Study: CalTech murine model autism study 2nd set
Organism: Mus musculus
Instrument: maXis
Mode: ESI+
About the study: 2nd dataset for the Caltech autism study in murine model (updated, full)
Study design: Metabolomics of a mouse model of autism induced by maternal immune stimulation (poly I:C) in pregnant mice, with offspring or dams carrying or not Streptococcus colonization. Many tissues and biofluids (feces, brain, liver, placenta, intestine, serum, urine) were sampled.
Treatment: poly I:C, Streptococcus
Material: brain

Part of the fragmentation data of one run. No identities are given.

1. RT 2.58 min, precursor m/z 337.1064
```text
85.027|7.7,
104.070|6.4,
119.086|4.1,
129.060|7.2,
132.013|7.0,
135.044|5.9,
144.091|5.4,
151.090|5.9,
164.933|6.4,
166.003|4.9,
171.109|6.7,
177.005|5.4,
177.051|5.2,
180.995|10.3,
184.075|7.0,
189.167|6.2,
199.915|9.0,
217.100|6.4,
218.049|7.5,
220.029|4.6,
232.968|8.0,
240.187|5.9,
240.239|5.4,
248.073|5.9,
295.042|7.2,
301.200|4.6,
304.787|5.2,
310.235|6.2,
312.943|4.9,
313.041|5.9,
313.836|5.7,
317.198|4.6,
317.207|5.2,
335.154|6.2,
335.215|10.6,
337.108|100.0
```

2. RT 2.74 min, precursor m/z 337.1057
```text
81.070|9.3,
90.914|21.7,
93.070|12.4,
120.078|6.2,
141.071|10.6,
158.099|9.7,
174.018|8.4,
189.135|8.9,
191.150|8.0,
208.995|5.3,
220.116|7.1,
227.177|12.4,
233.149|13.3,
239.183|7.1,
243.056|11.5,
247.139|11.5,
250.283|7.1,
260.948|9.7,
265.039|11.9,
265.192|11.1,
265.993|12.4,
270.987|14.6,
275.138|15.5,
275.185|8.0,
278.095|11.9,
285.010|13.3,
289.199|8.0,
299.079|11.9,
301.069|11.9,
317.211|9.7,
317.246|6.2,
318.249|10.6,
332.072|8.9,
335.169|9.3,
335.288|13.3,
337.102|100.0
```

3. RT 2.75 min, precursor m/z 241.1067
```text
85.101|10.8,
94.063|5.4,
137.051|4.6,
154.038|12.7,
168.983|8.9,
173.986|6.6,
178.979|12.4,
184.022|16.2,
185.997|9.6,
188.062|8.5,
195.029|9.3,
200.061|16.6,
201.099|7.3,
203.020|8.1,
204.017|5.8,
213.078|5.4,
215.057|8.1,
220.087|7.7,
222.153|9.6,
223.169|9.3,
236.937|10.0,
241.108|100.0
```

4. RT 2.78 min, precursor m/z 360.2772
```text
85.018|7.1,
86.062|6.6,
131.085|4.3,
132.940|5.8,
133.107|4.8,
140.073|5.8,
144.097|5.6,
161.080|6.6,
162.068|7.9,
163.061|6.1,
173.101|4.6,
181.125|7.9,
202.985|5.8,
217.171|8.4,
222.975|6.9,
229.007|6.9,
229.101|10.9,
231.098|5.3,
232.951|5.8,
235.000|7.1,
237.165|8.4,
257.299|8.4,
276.163|4.3,
277.048|5.6,
283.186|5.6,
293.106|7.9,
312.221|5.8,
317.231|4.8,
323.240|6.6,
325.244|10.7,
331.148|5.3,
336.074|11.2,
339.964|6.1,
342.180|4.3,
358.254|6.9,
360.278|100.0
```

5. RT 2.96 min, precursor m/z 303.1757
```text
84.045|3.7,
95.085|3.0,
113.052|4.9,
115.059|3.9,
116.018|4.0,
121.105|2.7,
134.071|3.7,
139.002|3.1,
142.161|24.3,
150.949|3.0,
157.104|5.5,
163.152|5.0,
166.160|3.2,
169.077|2.9,
183.125|9.7,
192.163|3.2,
193.002|4.2,
200.150|38.4,
201.152|7.5,
202.137|3.7,
211.072|3.0,
218.109|4.2,
241.025|3.6,
242.251|3.6,
243.220|4.0,
254.166|2.9,
256.003|7.0,
259.209|3.5,
260.178|3.2,
281.135|2.9,
284.260|11.0,
286.105|3.2,
286.153|13.7,
291.024|3.5,
301.073|3.0,
303.176|100.0
```

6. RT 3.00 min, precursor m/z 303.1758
```text
79.057|4.2,
101.049|4.9,
109.101|3.3,
113.061|100.0,
114.064|4.5,
118.086|3.8,
121.075|3.2,
122.081|3.3,
123.082|4.3,
142.160|12.3,
143.071|4.6,
154.162|5.2,
163.081|5.2,
170.020|3.6,
183.121|3.1,
184.946|4.6,
189.166|4.3,
190.175|3.3,
200.160|20.9,
202.093|3.6,
202.954|3.1,
215.050|3.9,
227.005|4.6,
248.881|4.7,
259.222|3.6,
261.906|3.6,
285.189|6.1,
286.143|13.0,
287.146|6.3,
297.973|3.1,
301.053|3.1,
303.175|21.5
```

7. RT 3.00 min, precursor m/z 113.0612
```text
81.010|14.7,
93.022|9.8,
107.005|8.0,
113.063|100.0
```

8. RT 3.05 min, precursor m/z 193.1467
```text
82.062|21.5,
83.074|100.0,
84.079|25.2,
88.042|8.9,
96.081|8.9,
101.088|8.9,
102.092|9.4,
106.031|17.1,
110.977|6.9,
131.002|9.8,
133.077|10.6,
135.014|13.0,
135.036|6.5,
135.050|10.2,
135.120|14.6,
136.109|9.4,
136.948|6.9,
137.102|9.4,
137.969|7.7,
138.065|11.8,
138.083|9.4,
138.128|52.4,
140.036|9.8,
147.000|30.5,
148.071|13.4,
150.055|7.3,
150.933|10.6,
156.032|20.3,
156.071|10.2,
157.011|10.2,
165.074|24.4,
166.081|24.8,
177.008|9.8,
183.017|12.2,
189.925|10.6,
191.023|5.7
```

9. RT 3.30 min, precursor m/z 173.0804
```text
110.977|10.0,
114.060|9.6,
119.001|18.3,
132.005|10.4,
136.919|9.6,
146.993|8.7,
148.052|10.4,
150.014|22.2,
154.964|10.0,
173.079|100.0
```

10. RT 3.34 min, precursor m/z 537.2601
```text
91.055|6.5,
119.087|84.4,
120.091|6.5,
123.057|100.0,
124.058|6.3,
135.081|18.2,
281.140|13.9,
415.212|85.6,
416.216|14.3
```

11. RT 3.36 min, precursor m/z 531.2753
```text
118.087|7.6,
119.086|100.0,
120.090|7.9,
133.066|13.3,
135.081|5.2,
263.129|11.8,
397.204|6.9,
411.176|3.5,
531.275|27.1
```

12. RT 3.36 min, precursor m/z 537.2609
```text
107.086|3.4,
119.087|96.2,
120.089|6.9,
123.057|100.0,
124.060|9.6,
129.054|3.5,
135.082|28.7,
136.085|4.2,
281.139|23.6,
282.145|3.9,
415.213|99.2,
416.212|19.8,
417.224|4.0,
537.260|5.5
```

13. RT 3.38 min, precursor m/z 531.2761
```text
118.087|8.2,
119.086|100.0,
120.089|10.5,
129.056|3.8,
133.065|10.3,
135.084|6.1,
263.131|8.8,
397.200|5.2,
411.179|4.0,
437.191|10.2,
438.193|3.5,
531.275|20.2
```

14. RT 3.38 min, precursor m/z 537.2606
```text
107.089|6.9,
119.087|100.0,
120.090|9.2,
123.056|93.2,
124.059|4.8,
129.053|5.1,
133.063|3.3,
135.083|17.6,
281.137|15.4,
415.214|65.7,
416.218|21.8
```

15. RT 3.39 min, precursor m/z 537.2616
```text
111.044|3.1,
119.087|94.7,
120.090|7.4,
123.056|96.4,
124.059|12.2,
129.056|5.4,
135.081|27.4,
147.069|4.7,
281.141|19.1,
415.213|100.0,
416.216|28.5,
417.225|3.7,
437.195|5.1,
459.751|3.0,
537.255|4.9
```

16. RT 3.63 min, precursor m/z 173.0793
```text
84.959|9.4,
88.014|5.0,
100.055|7.7,
104.008|10.0,
125.985|6.4,
131.013|6.4,
131.998|6.7,
150.018|29.8,
173.079|100.0
```

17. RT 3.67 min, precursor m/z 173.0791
```text
104.008|10.0,
131.927|6.8,
132.895|10.7,
149.025|6.8,
150.014|7.5,
153.940|12.1,
153.967|9.3,
167.952|13.2,
173.080|100.0
```

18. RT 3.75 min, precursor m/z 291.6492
```text
81.068|60.9,
83.086|46.4,
86.097|78.3,
104.106|33.3,
108.075|40.6,
120.997|46.4,
123.017|29.0,
124.994|47.8,
131.002|43.5,
149.018|58.0,
162.950|27.5,
166.062|29.0,
180.959|30.4,
184.042|47.8,
184.075|100.0,
185.070|40.6,
192.081|36.2,
199.977|33.3,
203.033|42.0,
217.934|31.9,
219.028|30.4,
220.987|53.6,
228.979|97.1,
237.116|40.6,
240.110|49.3,
241.099|50.7,
255.095|65.2,
273.206|40.6,
287.016|42.0
```

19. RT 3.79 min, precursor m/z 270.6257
```text
124.008|45.3,
128.075|17.9,
133.101|18.9,
135.115|24.2,
136.931|27.4,
137.047|18.9,
154.944|100.0,
172.955|81.1,
186.041|23.2,
188.079|16.8,
190.940|17.9,
190.960|24.2,
210.968|55.8,
228.981|29.5,
234.988|13.7,
238.998|28.4,
240.095|30.5,
240.145|40.0,
241.148|27.4,
245.128|12.6,
252.094|20.0,
254.288|18.9
```

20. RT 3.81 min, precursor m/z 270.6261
```text
108.066|16.5,
136.931|34.9,
152.059|19.3,
154.943|73.4,
160.028|26.6,
172.954|100.0,
175.116|26.6,
176.146|19.3,
176.963|19.3,
177.007|26.6,
190.961|16.5,
192.961|15.6,
215.168|34.9,
220.003|22.0,
223.109|22.9,
228.983|17.4,
231.005|19.3,
232.084|25.7,
241.150|40.4,
242.254|41.3,
243.034|16.5,
246.938|17.4,
246.990|31.2
```

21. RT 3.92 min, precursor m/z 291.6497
```text
79.054|10.6,
86.101|11.7,
89.058|14.4,
104.109|25.0,
119.016|15.6,
119.084|12.8,
131.086|23.9,
136.934|15.0,
147.111|12.2,
151.100|18.3,
158.967|12.8,
160.120|13.9,
162.948|13.3,
175.000|11.1,
180.934|12.8,
184.075|100.0,
200.955|20.0,
205.066|17.8,
210.967|22.8,
221.115|12.2,
224.092|18.3,
228.978|14.4,
233.156|10.0,
237.098|18.9,
240.102|20.0,
244.130|12.2,
255.127|10.0,
257.096|24.4,
258.044|20.6,
277.167|15.6,
283.157|17.8
```

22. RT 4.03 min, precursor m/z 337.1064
```text
76.040|5.4,
84.952|8.6,
97.101|7.1,
118.912|3.9,
119.083|4.8,
120.980|8.0,
125.088|4.8,
161.132|4.5,
184.075|7.4,
211.041|10.1,
246.916|5.7,
249.140|9.2,
251.068|9.2,
251.911|6.8,
253.196|5.4,
262.913|7.4,
263.001|11.3,
266.993|6.0,
269.009|6.8,
277.178|7.7,
278.969|7.7,
279.979|9.5,
285.227|3.3,
296.363|9.5,
335.251|4.8,
337.105|100.0
```

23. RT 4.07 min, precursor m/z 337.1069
```text
118.922|3.6,
133.065|8.1,
204.002|3.9,
221.944|7.8,
245.109|7.0,
250.014|8.9,
250.886|8.9,
256.128|8.4,
263.101|8.1,
265.148|5.6,
269.159|7.2,
273.951|8.4,
276.008|7.2,
285.143|3.3,
286.959|7.5,
297.169|7.0,
301.226|10.9,
303.955|5.6,
306.111|5.9,
310.963|5.3,
311.068|5.3,
317.203|4.2,
317.251|7.2,
323.206|9.2,
335.173|4.7,
335.231|8.6,
337.106|100.0
```

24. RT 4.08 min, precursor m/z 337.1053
```text
78.039|6.9,
97.104|19.9,
112.118|5.6,
136.063|8.3,
140.987|13.0,
147.843|11.6,
162.948|9.3,
172.952|9.7,
183.061|14.8,
193.029|7.9,
198.032|8.8,
205.165|9.7,
208.094|7.4,
216.967|16.2,
233.066|10.7,
262.930|13.4,
265.129|7.4,
273.013|14.8,
286.168|13.4,
291.917|10.2,
296.961|8.8,
303.266|8.8,
319.669|8.3,
332.154|9.3,
332.986|14.4,
334.968|9.3,
335.321|7.4,
337.104|100.0
```

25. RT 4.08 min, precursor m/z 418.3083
```text
90.055|3.8,
114.071|9.9,
119.085|11.3,
120.091|5.5,
129.871|2.7,
132.077|74.4,
133.083|4.2,
134.080|2.5,
135.074|3.8,
153.089|3.8,
203.150|4.2,
245.106|5.9,
254.200|4.6,
255.996|12.8,
282.100|7.8,
284.914|3.4,
289.133|4.0,
304.974|2.9,
326.205|4.4,
330.221|2.3,
341.154|5.5,
353.153|4.0,
355.232|3.6,
356.073|2.5,
363.916|6.3,
378.904|4.2,
379.936|4.2,
381.307|3.4,
399.337|4.2,
401.309|4.2,
403.185|4.2,
411.408|2.5,
414.221|2.7,
416.244|4.4,
416.753|4.2,
418.308|100.0
```

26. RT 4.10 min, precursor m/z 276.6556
```text
98.974|44.8,
112.995|50.7,
124.992|50.7,
134.107|46.3,
184.075|100.0,
185.086|38.8,
192.958|31.3,
198.971|29.9,
213.078|43.3,
217.003|26.9,
219.212|35.8,
223.083|29.9,
226.945|32.8,
245.990|47.8,
252.952|26.9,
256.017|23.9,
273.009|41.8,
273.777|50.7,
274.009|28.4,
275.092|31.3
```

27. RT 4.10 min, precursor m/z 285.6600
```text
81.074|25.5,
86.098|24.5,
87.101|24.5,
104.096|35.3,
105.110|20.6,
112.994|29.4,
133.102|35.3,
136.065|25.5,
136.935|27.4,
150.092|24.5,
154.935|19.6,
162.935|16.7,
184.072|100.0,
189.128|22.5,
190.965|21.6,
198.966|65.7,
207.054|25.5,
213.109|35.3,
216.982|25.5,
218.982|23.5,
228.140|18.6,
228.978|49.0,
238.158|16.7,
244.013|24.5,
244.267|43.1,
254.909|22.5,
254.996|60.8,
268.147|21.6,
276.818|23.5,
276.859|24.5,
277.166|26.5
```

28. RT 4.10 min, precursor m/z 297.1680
```text
86.098|50.3,
157.091|22.2,
158.044|16.8,
184.073|52.1,
188.931|22.2,
196.936|20.4,
214.948|23.4,
217.987|17.4,
227.938|15.6,
228.981|19.2,
238.000|29.9,
239.244|25.1,
240.099|57.5,
247.086|21.0,
252.954|29.9,
254.991|19.8,
255.009|20.4,
256.002|100.0,
257.251|27.0,
268.152|34.1,
271.973|30.5,
274.018|43.1,
275.870|24.5,
276.700|16.8,
276.879|20.4,
277.010|15.6,
277.156|52.1,
284.838|18.6,
285.138|29.3,
285.703|22.8,
286.158|16.8,
287.166|17.4,
294.147|28.7,
297.166|19.2
```

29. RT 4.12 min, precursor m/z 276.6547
```text
81.070|46.3,
86.095|42.6,
102.091|70.4,
107.087|55.6,
112.991|53.7,
119.089|50.0,
121.099|42.6,
123.114|57.4,
163.018|55.6,
166.944|61.1,
167.046|42.6,
172.030|27.8,
180.959|42.6,
184.062|51.9,
185.069|40.7,
186.081|38.9,
198.967|37.0,
215.200|37.0,
216.978|96.3,
240.101|100.0,
240.147|42.6,
244.030|31.5,
256.001|37.0,
258.052|38.9,
259.208|40.7,
260.029|31.5,
275.009|42.6
```

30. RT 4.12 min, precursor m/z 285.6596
```text
83.087|40.0,
104.110|60.0,
112.995|25.3,
117.072|26.7,
131.007|45.3,
178.049|34.7,
184.073|100.0,
190.957|62.6,
193.040|33.3,
216.973|81.3,
217.078|24.0,
217.987|29.3,
222.027|29.3,
224.070|44.0,
224.104|24.0,
226.023|29.3,
228.971|46.7,
232.990|30.7,
240.245|33.3,
242.063|34.7,
243.139|29.3,
244.259|22.7,
258.752|37.3,
260.086|26.7,
267.987|41.3,
270.053|33.3,
284.097|46.7
```

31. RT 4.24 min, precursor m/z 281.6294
```text
86.064|30.7,
88.037|31.8,
102.946|23.9,
104.106|28.4,
118.918|47.7,
136.057|25.0,
136.931|86.4,
154.942|59.1,
157.130|53.4,
162.988|23.9,
163.028|26.1,
166.861|33.0,
172.955|60.2,
181.036|26.1,
184.069|25.0,
210.972|53.4,
224.211|36.4,
225.064|21.6,
240.102|55.7,
242.288|23.9,
243.009|28.4,
243.129|28.4,
248.999|26.1,
250.891|23.9,
253.096|26.1,
269.133|100.0,
270.048|28.4,
276.987|22.7
```

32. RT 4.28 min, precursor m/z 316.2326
```text
81.063|7.3,
82.026|4.7,
84.091|6.8,
95.083|6.0,
99.985|6.2,
116.047|4.0,
121.018|9.0,
123.079|5.7,
127.074|6.5,
134.031|5.2,
148.194|6.2,
149.058|16.2,
185.132|3.8,
193.996|8.0,
212.238|20.0,
213.241|4.3,
227.078|6.0,
240.989|4.0,
267.985|3.3,
270.219|8.3,
279.071|6.8,
279.197|6.0,
297.301|7.8,
298.310|6.2,
299.203|11.0,
314.314|3.0,
316.235|100.0
```

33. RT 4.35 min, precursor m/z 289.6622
```text
83.085|36.8,
98.973|42.1,
124.994|52.6,
142.983|39.5,
148.094|36.8,
164.021|39.5,
167.134|42.1,
174.035|86.8,
178.048|38.2,
180.959|42.1,
190.103|40.8,
214.157|42.1,
214.944|81.6,
228.977|36.8,
232.097|39.5,
233.066|38.2,
240.103|100.0,
243.159|39.5,
247.013|39.5,
247.145|38.2,
254.009|53.9,
254.174|46.1,
255.947|44.8,
256.011|50.0,
260.126|38.2,
269.014|48.7,
270.968|55.3,
272.202|55.3,
273.983|40.8,
280.017|59.2,
280.950|39.5,
281.160|63.2
```

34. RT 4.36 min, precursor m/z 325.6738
```text
81.070|7.5,
104.102|13.5,
127.075|6.9,
145.097|8.9,
162.950|18.7,
167.043|7.5,
181.988|9.2,
184.071|21.8,
190.959|6.6,
203.122|6.9,
216.981|13.8,
217.083|8.3,
221.116|10.1,
240.955|9.8,
241.027|11.8,
248.990|7.8,
255.003|6.6,
258.045|6.9,
269.170|8.0,
273.154|6.6,
280.300|13.2,
280.874|19.5,
281.086|7.8,
281.157|36.5,
290.135|10.3,
290.167|100.0,
290.752|8.3,
295.105|7.2,
296.057|12.9,
308.218|6.6,
310.314|75.0,
310.669|6.6,
311.323|6.6
```

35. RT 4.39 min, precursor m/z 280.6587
```text
104.108|46.5,
112.993|34.5,
139.035|18.3,
149.015|22.5,
165.020|28.2,
180.958|38.0,
184.076|100.0,
203.075|21.1,
207.027|17.6,
210.980|20.4,
215.000|18.3,
216.985|29.6,
228.983|31.7,
237.163|15.5,
239.045|16.9,
240.026|19.7,
241.105|25.3,
242.106|15.5,
249.912|21.1,
258.047|43.7,
259.734|28.2,
272.971|21.8,
275.026|21.1,
277.919|16.2,
279.098|36.6
```

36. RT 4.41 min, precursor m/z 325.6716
```text
95.085|19.5,
97.104|18.7,
104.107|86.2,
118.923|16.3,
131.001|31.7,
135.003|14.6,
136.930|19.5,
154.945|17.9,
172.954|39.8,
177.031|21.9,
184.074|52.8,
189.851|13.8,
198.964|14.6,
208.967|26.0,
228.931|16.3,
240.098|27.6,
243.117|18.7,
251.074|13.8,
253.010|33.3,
253.136|21.9,
265.076|19.5,
267.095|18.7,
267.269|27.6,
267.873|39.8,
269.142|21.9,
277.771|21.1,
280.749|24.4,
281.160|17.9,
290.168|60.2,
292.163|23.6,
292.303|42.3,
295.091|18.7,
303.006|21.9,
310.315|100.0,
317.031|15.4
```

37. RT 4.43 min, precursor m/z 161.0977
```text
85.030|11.7,
93.071|13.0,
134.061|7.0,
146.075|8.7,
161.096|100.0
```

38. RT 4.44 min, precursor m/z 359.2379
```text
116.016|4.9,
116.071|4.9,
117.070|5.7,
125.042|4.6,
130.051|14.1,
131.032|8.7,
141.089|6.8,
160.009|8.4,
162.029|14.6,
163.074|13.3,
170.076|7.0,
175.038|6.8,
194.956|5.4,
195.142|4.9,
198.223|8.9,
204.071|4.6,
210.218|6.0,
211.228|5.4,
222.998|7.0,
256.212|24.7,
256.237|28.7,
257.003|6.8,
257.038|4.9,
257.217|10.6,
258.037|6.0,
276.020|5.7,
311.185|7.3,
323.044|4.9,
329.192|8.7,
342.242|5.4,
343.214|5.1,
344.206|7.3,
357.177|4.9,
357.253|5.1,
357.310|8.7,
359.238|100.0
```

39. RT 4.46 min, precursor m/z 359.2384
```text
84.043|8.8,
87.026|9.4,
95.084|11.6,
101.042|9.7,
116.016|21.1,
130.047|7.6,
135.005|8.5,
144.066|8.8,
167.052|7.2,
194.938|7.2,
197.057|8.5,
198.227|21.4,
213.171|9.4,
214.044|6.6,
222.214|10.1,
231.963|8.8,
239.175|9.1,
253.134|12.0,
256.214|29.9,
257.107|11.3,
257.217|11.3,
258.213|15.1,
284.000|8.5,
296.931|7.6,
302.175|7.2,
311.017|6.9,
313.240|14.5,
313.672|6.9,
314.253|7.2,
316.162|7.9,
318.174|10.4,
340.225|7.2,
342.201|11.0,
342.234|6.9,
357.257|14.1,
359.235|100.0
```

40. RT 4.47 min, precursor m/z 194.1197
```text
89.058|7.6,
135.045|20.0,
147.026|13.8,
154.966|11.6,
167.008|15.6,
186.025|14.2,
191.113|11.1,
194.122|100.0
```
